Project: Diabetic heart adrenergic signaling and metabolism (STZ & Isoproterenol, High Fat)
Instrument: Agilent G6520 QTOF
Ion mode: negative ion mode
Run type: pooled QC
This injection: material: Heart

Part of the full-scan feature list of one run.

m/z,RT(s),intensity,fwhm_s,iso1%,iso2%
283.250,181,1.5e4,15,19,-
961.589,181,7.4e3,7,55,24
474.243,181,5.0e3,11,27,-
452.259,182,1.2e5,12,23,4
293.165,182,3.7e4,8,16,7
255.220,182,8.9e3,18,-,-
538.245,183,1.5e4,16,28,42
353.187,184,8.1e3,9,21,-
510.215,184,5.7e3,12,25,37
309.160,185,9.9e3,8,15,-
279.149,185,7.6e3,9,-,-
349.190,188,9.4e3,9,25,-
265.135,189,6.4e4,8,15,6
207.058,189,5.2e3,84,-,-
339.185,190,4.4e4,9,22,7
134.039,191,1.3e4,52,-,-
838.505,191,7.2e3,19,57,-
239.055,193,6.2e3,9,12,-
862.526,193,5.7e3,36,65,-
325.170,194,1.8e5,10,21,7
207.128,195,1.0e4,11,16,-
465.287,196,4.3e4,11,32,12
183.002,196,7.9e3,15,21,10
311.154,198,1.7e5,10,20,7
297.139,202,5.2e4,10,19,6
390.251,202,1.7e4,11,29,8
979.983,203,9.9e4,89,23,-
388.235,204,8.8e3,13,24,-
865.504,205,3.2e4,34,85,-
860.514,206,6.4e3,24,55,-
888.545,207,6.6e4,25,55,49
386.220,207,1.4e4,13,23,-
407.278,207,1.2e4,10,34,-
405.139,207,6.7e3,29,38,15
864.505,209,4.9e4,40,-,-
362.221,209,6.3e3,13,-,-
814.508,210,8.9e3,47,59,-
157.028,214,6.5e3,29,-,-
355.249,216,6.7e4,13,27,-
357.264,218,5.0e4,13,27,-
327.219,220,3.9e6,15,24,-
1156.758,220,1.3e4,15,77,71
363.195,221,2.6e4,16,25,-
359.279,221,1.2e4,14,26,-
285.242,221,6.6e3,15,20,-
507.277,222,4.9e4,14,32,-
509.291,222,1.6e4,16,28,-
365.201,222,1.5e4,19,-,-
385.178,222,8.5e3,10,-,-
409.220,222,5.8e3,16,29,61
329.234,223,1.6e6,16,25,-
331.250,223,5.7e5,15,22,-
284.234,223,1.9e4,11,-,-
511.306,223,5.3e3,15,31,-
1159.773,223,5.2e3,18,67,-
130.079,224,1.1e5,36,8,1
333.263,225,6.1e4,15,22,-
325.202,225,9.6e3,16,-,-
387.190,225,5.1e3,7,29,-
317.233,227,5.3e3,12,-,-
817.477,228,3.2e4,19,53,-
303.220,229,2.2e6,15,23,-
315.218,229,1.0e4,13,25,-
310.137,229,6.2e3,36,-,-
198.996,229,5.8e3,11,-,-
868.505,229,4.9e3,50,-,-
305.235,230,6.8e5,15,20,-
1132.758,230,8.2e3,18,78,70
259.230,230,5.7e3,16,24,-
335.280,231,1.5e4,17,27,-
485.291,231,5.7e3,17,32,-
307.251,232,3.5e5,15,21,-
483.277,232,2.4e4,16,31,-
301.204,233,1.9e5,17,22,-
339.192,233,8.7e3,22,25,-
341.198,234,4.9e3,22,-,-
309.267,236,4.9e5,16,21,-
293.234,236,9.1e3,15,27,-
605.437,236,5.0e3,17,46,-
295.250,237,4.0e4,17,22,-
377.220,237,7.9e3,19,28,33
1110.772,238,2.2e4,17,59,-
217.020,238,2.2e4,68,8,-
819.490,238,7.2e3,58,-,-
363.219,238,6.1e3,7,-,-
281.236,239,6.5e6,18,21,-
1108.759,239,2.2e4,18,73,-
793.476,240,1.3e4,17,48,17
604.439,240,5.9e3,20,-,-
461.293,241,2.8e4,16,27,-
583.449,241,1.6e4,13,40,-
366.094,241,9.0e3,56,-,-
1112.786,241,8.7e3,17,51,29
585.463,241,8.2e3,14,39,-
323.280,241,7.7e3,17,30,-
983.780,241,5.2e3,16,60,-
279.221,242,1.1e7,18,23,-
1062.772,242,1.1e4,15,57,-
375.208,242,8.8e3,17,29,-
981.768,242,6.2e3,15,69,-
